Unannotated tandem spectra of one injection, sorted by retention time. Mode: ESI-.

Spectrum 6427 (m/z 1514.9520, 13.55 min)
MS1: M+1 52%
m/z 142.3159 height 8
m/z 152.9953 height 29
m/z 165.1054 height 8
m/z 217.1304 height 15
m/z 217.1542 height 15
m/z 242.3439 height 8
m/z 279.2341 height 100
m/z 280.2361 height 31
m/z 307.2640 height 14
m/z 415.2218 height 10
m/z 546.6236 height 8
m/z 1350.8375 height 8

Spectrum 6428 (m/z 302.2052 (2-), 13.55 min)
m/z 53.5871 height 35
m/z 60.7199 height 56
m/z 60.7231 height 45
m/z 61.4897 height 34
m/z 63.4299 height 33
m/z 76.6368 height 31
m/z 138.3830 height 39
m/z 152.8537 height 34
m/z 175.4156 height 40
m/z 216.9880 height 38
m/z 217.1184 height 49
m/z 217.1430 height 100
m/z 234.1627 height 31
m/z 257.0215 height 87
m/z 282.9796 height 51

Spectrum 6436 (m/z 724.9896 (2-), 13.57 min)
m/z 152.9949 height 15
m/z 279.2330 height 100
m/z 280.2362 height 15
m/z 281.2484 height 38
m/z 282.2524 height 6
m/z 415.2252 height 8

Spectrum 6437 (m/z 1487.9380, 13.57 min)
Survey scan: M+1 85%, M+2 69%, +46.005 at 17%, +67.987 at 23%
m/z 152.9954 height 22
m/z 279.2327 height 100
m/z 281.2493 height 18
m/z 415.2243 height 15
m/z 1487.9233 height 6

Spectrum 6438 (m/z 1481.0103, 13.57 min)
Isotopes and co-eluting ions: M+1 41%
m/z 105.9583 height 9
m/z 152.9952 height 55
m/z 154.9994 height 15
m/z 279.2326 height 95
m/z 280.2358 height 100
m/z 281.2404 height 38
m/z 282.2430 height 14
m/z 307.2617 height 16
m/z 308.2675 height 15
m/z 394.0467 height 9
m/z 415.2244 height 16
m/z 416.2262 height 10
m/z 417.2335 height 20
m/z 478.2995 height 9
m/z 595.3707 height 9
m/z 939.2067 height 10
m/z 1222.6147 height 9

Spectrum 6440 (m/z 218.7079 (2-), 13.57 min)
m/z 59.4109 height 20
m/z 60.6576 height 27
m/z 65.3130 height 19
m/z 75.5866 height 20
m/z 132.9894 height 30
m/z 153.6562 height 23
m/z 170.9874 height 59
m/z 178.9924 height 61
m/z 198.9810 height 100
m/z 198.9992 height 81

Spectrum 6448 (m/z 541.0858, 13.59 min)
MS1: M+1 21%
m/z 55.0428 height 4
m/z 195.0235 height 9
m/z 213.0139 height 81
m/z 218.8131 height 8
m/z 218.8335 height 7
m/z 257.0037 height 6
m/z 292.6935 height 4
m/z 497.0947 height 100
m/z 501.9432 height 5

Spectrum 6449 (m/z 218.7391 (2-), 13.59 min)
m/z 52.0248 height 25
m/z 53.5235 height 21
m/z 57.9581 height 28
m/z 60.3029 height 25
m/z 60.7277 height 42
m/z 94.5072 height 31
m/z 101.9065 height 27
m/z 141.3223 height 34
m/z 145.5096 height 36
m/z 154.9922 height 32
m/z 170.9873 height 38
m/z 178.9921 height 83
m/z 190.9920 height 34
m/z 198.9814 height 75
m/z 198.9990 height 100
m/z 217.0016 height 50

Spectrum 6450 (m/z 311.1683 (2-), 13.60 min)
m/z 54.9158 height 1
m/z 61.0105 height 1
m/z 69.9633 height 1
m/z 70.6559 height 1
m/z 75.1966 height 1
m/z 98.9549 height 1
m/z 108.4176 height 1
m/z 117.6728 height 1
m/z 183.0116 height 10
m/z 184.0193 height 1
m/z 250.9916 height 1
m/z 259.9612 height 1
m/z 290.9825 height 4
m/z 311.1688 height 100

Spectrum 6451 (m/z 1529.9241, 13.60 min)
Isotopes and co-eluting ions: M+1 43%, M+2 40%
m/z 110.6818 height 15
m/z 152.9952 height 45
m/z 209.0678 height 14
m/z 262.0288 height 16
m/z 279.2332 height 100
m/z 281.2473 height 29
m/z 327.8090 height 17
m/z 366.3192 height 17
m/z 529.1845 height 16
m/z 710.7669 height 20

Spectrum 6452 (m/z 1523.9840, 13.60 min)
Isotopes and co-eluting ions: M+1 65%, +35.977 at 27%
m/z 112.7175 height 7
m/z 137.8375 height 9
m/z 152.9945 height 39
m/z 279.2334 height 100
m/z 280.2385 height 8
m/z 302.1894 height 25
m/z 305.2495 height 16
m/z 307.2637 height 23
m/z 415.2263 height 13
m/z 457.7132 height 8
m/z 693.9778 height 10
m/z 710.8705 height 12
m/z 1207.0303 height 10

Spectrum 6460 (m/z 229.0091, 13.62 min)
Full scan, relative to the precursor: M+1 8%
m/z 229.0092 height 100

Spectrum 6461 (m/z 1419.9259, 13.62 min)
m/z 152.9951 height 93
m/z 154.9637 height 53
m/z 255.2337 height 57
m/z 259.1336 height 39
m/z 279.2337 height 100
m/z 302.1930 height 45
m/z 725.0418 height 41

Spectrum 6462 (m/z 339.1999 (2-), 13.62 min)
m/z 61.0069 height 2
m/z 62.0071 height 1
m/z 130.4698 height 1
m/z 183.0119 height 8
m/z 250.9902 height 2
m/z 254.9824 height 2
m/z 278.9848 height 3
m/z 290.9865 height 3
m/z 302.2346 height 2
m/z 303.2361 height 1
m/z 314.7202 height 1
m/z 318.9820 height 4
m/z 339.2001 height 100

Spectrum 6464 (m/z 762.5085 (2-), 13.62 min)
m/z 55.0316 height 54
m/z 61.0030 height 100
m/z 64.5803 height 43
m/z 79.1984 height 38
m/z 84.6365 height 46
m/z 95.2762 height 44
m/z 97.9130 height 41
m/z 168.1268 height 44
m/z 198.2225 height 43
m/z 236.9706 height 47
m/z 512.0324 height 53

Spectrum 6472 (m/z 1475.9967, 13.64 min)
m/z 152.9949 height 39
m/z 217.9332 height 4
m/z 279.2330 height 100
m/z 281.2492 height 7
m/z 305.2495 height 6
m/z 307.2647 height 15
m/z 415.2261 height 18
m/z 433.2368 height 8

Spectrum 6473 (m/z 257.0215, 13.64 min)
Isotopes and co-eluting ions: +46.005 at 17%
m/z 51.0490 height 9
m/z 61.0106 height 20
m/z 213.0139 height 100
m/z 216.9899 height 34
m/z 219.8452 height 13
m/z 221.8423 height 42
m/z 228.9899 height 16
m/z 257.0251 height 77

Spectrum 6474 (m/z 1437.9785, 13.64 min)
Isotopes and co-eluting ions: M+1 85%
m/z 152.9950 height 64
m/z 267.2333 height 50
m/z 279.2328 height 100
m/z 281.2488 height 30
m/z 302.1870 height 25
m/z 362.3772 height 8
m/z 379.1420 height 9
m/z 403.2252 height 8
m/z 415.2250 height 22
m/z 566.9151 height 9

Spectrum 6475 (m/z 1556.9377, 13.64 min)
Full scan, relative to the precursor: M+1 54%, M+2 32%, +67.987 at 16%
m/z 108.4332 height 12
m/z 149.0966 height 12
m/z 152.9946 height 20
m/z 173.4673 height 12
m/z 183.1151 height 12
m/z 189.7791 height 12
m/z 279.2325 height 100
m/z 280.2358 height 23
m/z 302.1841 height 31
m/z 307.2611 height 15
m/z 449.4421 height 15
m/z 518.0047 height 16
m/z 709.9385 height 22
m/z 1274.1486 height 14

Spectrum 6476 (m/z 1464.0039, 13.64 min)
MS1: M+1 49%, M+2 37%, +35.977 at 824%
m/z 142.9119 height 9
m/z 152.9945 height 37
m/z 279.2331 height 100
m/z 281.2487 height 17
m/z 302.2352 height 29
m/z 415.2267 height 18
m/z 491.6912 height 8
m/z 590.5891 height 9
m/z 709.9603 height 16

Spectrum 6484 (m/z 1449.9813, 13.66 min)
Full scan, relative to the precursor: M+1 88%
m/z 152.9950 height 35
m/z 279.2329 height 100
m/z 281.2491 height 22
m/z 415.2251 height 22
m/z 433.2355 height 8
m/z 695.4664 height 6
m/z 697.4822 height 5

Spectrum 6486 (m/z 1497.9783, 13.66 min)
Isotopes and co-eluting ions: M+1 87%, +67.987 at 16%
m/z 152.9950 height 27
m/z 254.9435 height 6
m/z 279.2328 height 100
m/z 281.2489 height 9
m/z 305.2478 height 5
m/z 307.2644 height 19
m/z 415.2259 height 12
m/z 853.4414 height 6
m/z 881.4713 height 6
m/z 1497.9910 height 9

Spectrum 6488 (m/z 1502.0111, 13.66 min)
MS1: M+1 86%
m/z 152.9951 height 48
m/z 279.2329 height 100
m/z 280.2365 height 6
m/z 281.2487 height 8
m/z 305.2485 height 25
m/z 307.2646 height 24
m/z 415.2245 height 17
m/z 433.2361 height 6
m/z 441.2403 height 4
m/z 721.4807 height 4

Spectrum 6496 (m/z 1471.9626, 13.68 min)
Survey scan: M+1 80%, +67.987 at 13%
m/z 152.9950 height 22
m/z 254.9444 height 6
m/z 279.2330 height 100
m/z 281.2491 height 22
m/z 415.2260 height 11
m/z 853.4437 height 8
m/z 855.4536 height 6
m/z 1471.9614 height 11

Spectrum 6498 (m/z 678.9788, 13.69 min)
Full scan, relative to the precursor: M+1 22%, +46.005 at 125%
m/z 61.0070 height 5
m/z 61.0099 height 5
m/z 166.9918 height 100
m/z 314.9862 height 14
m/z 351.6819 height 4
m/z 678.9753 height 13

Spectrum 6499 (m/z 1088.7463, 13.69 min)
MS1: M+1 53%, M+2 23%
m/z 113.0712 height 33
m/z 155.0813 height 58
m/z 183.1130 height 36
m/z 197.1287 height 100
m/z 210.1467 height 33
m/z 256.2036 height 36
m/z 302.1879 height 51
m/z 375.7435 height 30
m/z 396.0167 height 36
m/z 500.6994 height 30
m/z 508.3495 height 38
m/z 737.5337 height 56
m/z 1088.7328 height 53

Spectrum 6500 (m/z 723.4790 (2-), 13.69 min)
m/z 152.9949 height 11
m/z 279.2330 height 100
m/z 280.2371 height 8
m/z 283.2634 height 4
m/z 415.2263 height 6

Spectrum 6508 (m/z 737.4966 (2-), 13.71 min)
m/z 152.9954 height 13
m/z 279.2332 height 100
m/z 280.2367 height 10
m/z 281.2488 height 14
m/z 305.2490 height 8
m/z 307.2643 height 32
m/z 415.2256 height 9

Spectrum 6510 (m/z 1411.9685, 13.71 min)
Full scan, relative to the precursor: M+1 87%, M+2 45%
m/z 152.9953 height 52
m/z 241.2169 height 58
m/z 250.3003 height 15
m/z 255.2319 height 19
m/z 267.2308 height 21
m/z 279.2335 height 100
m/z 281.2483 height 47
m/z 302.2339 height 31
m/z 395.9832 height 15
m/z 415.2268 height 22
m/z 738.3472 height 17
m/z 958.4265 height 23
m/z 1202.4993 height 19

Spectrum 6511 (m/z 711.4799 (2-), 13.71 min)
m/z 126.0149 height 6
m/z 152.9952 height 13
m/z 160.4046 height 5
m/z 253.2181 height 19
m/z 255.2338 height 19
m/z 279.2329 height 100
m/z 280.2380 height 15
m/z 281.2484 height 24
m/z 415.2302 height 7
m/z 525.3235 height 5
m/z 544.4910 height 5
m/z 843.6045 height 5

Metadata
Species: Mus musculus
Acquired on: Thermo Q Exactive HF-X Orbitrap
Study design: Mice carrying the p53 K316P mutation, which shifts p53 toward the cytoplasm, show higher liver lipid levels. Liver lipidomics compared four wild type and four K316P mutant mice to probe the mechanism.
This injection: genotype: wild type; material: liver; strain: C57BL/6J; method: reversed phase C18 lipidomics, positive/negative switching; extract: water/methanol/MTBE liquid-liquid partition
Project: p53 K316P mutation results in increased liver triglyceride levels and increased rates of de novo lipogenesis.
